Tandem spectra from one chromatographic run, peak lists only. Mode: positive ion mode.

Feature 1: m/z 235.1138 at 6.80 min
91.052:100 95.015:57 117.075:51 113.031:35 76.996:34 212.972:16 81.063:14 168.984:10 176.022:10 150.023:8 125.009:7 158.011:7 184.978:7 194.975:7 106.995:6 217.112:6 57.046:5 174.993:5 157.110:5 79.046:5 159.127:4 165.042:4 118.079:4 166.037:4 67.039:4 96.015:4 167.031:4 129.076:4

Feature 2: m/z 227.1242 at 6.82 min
184.978:100 174.994:28 181.959:28 166.968:24 184.178:16 163.949:16 202.987:16 84.955:16 146.970:15 180.027:12 156.983:11 145.938:10 105.938:10 128.958:10 139.000:9 173.065:9 144.005:8 186.974:8 55.910:8 185.978:7 153.964:7 123.951:7 141.966:7 91.052:7 81.064:6 159.978:6 204.977:5 162.015:5

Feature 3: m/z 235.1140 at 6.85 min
91.052:100 117.075:43 95.015:42 113.031:29 76.996:28 212.972:15 81.063:13 168.985:12 150.023:11 184.978:10 132.011:7 57.047:7 125.009:6 176.023:6 194.974:6 158.012:6 159.126:5 157.070:5 148.027:5 167.092:5 217.112:5 118.078:4 114.031:4 179.116:4 107.962:4 175.028:3 147.031:3 165.045:3

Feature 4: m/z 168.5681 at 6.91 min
97.008:100 148.027:56 130.015:42 78.989:29 84.955:25 139.000:22 88.978:20 120.029:19 146.970:15 125.009:13 128.957:11 111.999:10 121.006:10 86.013:7 127.130:7 56.941:5 102.015:5 114.048:4 102.992:4 162.016:3 93.019:3 110.013:3 93.984:3 150.025:3 116.993:3 99.004:2 128.026:2 55.029:2

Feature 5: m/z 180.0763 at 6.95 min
56.942:100 134.020:20 97.992:19 116.007:9 59.028:6 122.026:5 150.023:5 74.966:5 97.008:4 148.971:4 130.990:4 91.052:4 98.985:3 140.959:3 116.976:3 111.000:3 125.009:3 152.032:3 132.011:2 126.975:2 134.068:2 92.985:2 157.037:2 126.052:2 158.986:2 133.072:2 108.999:2

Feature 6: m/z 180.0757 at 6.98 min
56.942:100 134.020:23 97.992:22 116.007:9 122.026:7 130.990:6 59.028:6 148.971:5 74.965:5 97.008:4 111.001:4 140.960:4 98.986:4 126.050:3 150.022:3 116.977:3 119.092:3 152.032:3 125.009:3 148.064:3 138.999:3 157.070:3 92.984:3 139.990:3 158.987:2 131.982:2 84.955:2 117.019:2

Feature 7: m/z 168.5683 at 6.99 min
97.008:100 148.028:57 130.015:43 78.989:27 120.030:25 88.978:20 139.000:18 84.955:17 146.970:15 86.014:11 121.007:11 125.009:11 111.999:8 127.130:8 128.958:8 114.048:6 102.015:5 106.995:4 102.992:4 146.038:4 72.069:4 56.942:4 150.023:3 162.017:2 116.993:2 55.029:2 122.025:2 93.019:2

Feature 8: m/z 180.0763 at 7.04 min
56.941:100 97.992:17 134.020:16 116.007:9 140.959:5 98.985:4 122.025:4 74.966:4 130.989:4 148.970:3 97.008:3 152.032:3 59.028:3 91.052:3 111.001:2 150.023:2 125.009:2

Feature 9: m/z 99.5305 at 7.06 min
60.024:100 56.942:42 59.028:30 58.043:4 95.017:4 69.020:3 83.079:3 74.966:2

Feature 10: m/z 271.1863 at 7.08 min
240.238:100 241.241:17 254.252:15 226.972:8 208.963:5 148.027:5 231.000:4 190.952:4 180.027:4 212.971:3 130.014:3 144.005:3 233.103:3 251.112:3 228.967:3 186.974:2 223.082:2 255.254:2 205.072:2 163.157:2 91.052:2 158.970:2

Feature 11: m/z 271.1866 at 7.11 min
240.238:100 241.241:19 254.252:14 226.972:12 208.962:7 248.126:6 190.953:6 57.046:5 230.999:5 251.112:5 186.975:5 148.028:4 180.028:4 144.006:4 212.970:4 231.935:3 223.082:3 81.064:3

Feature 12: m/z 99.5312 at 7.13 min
60.024:100 56.942:39 59.028:20 55.029:10 97.007:6 57.022:4 58.042:3 61.019:2 74.965:2

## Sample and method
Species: Taonia atomaria
Mass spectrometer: LCMS-qTOF
Preparation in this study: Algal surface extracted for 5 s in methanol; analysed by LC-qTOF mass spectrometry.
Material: algal surface extract
Extract: methanol, 5 s surface dip
Title: Taonia atomaria EMPREINTES project
Accession: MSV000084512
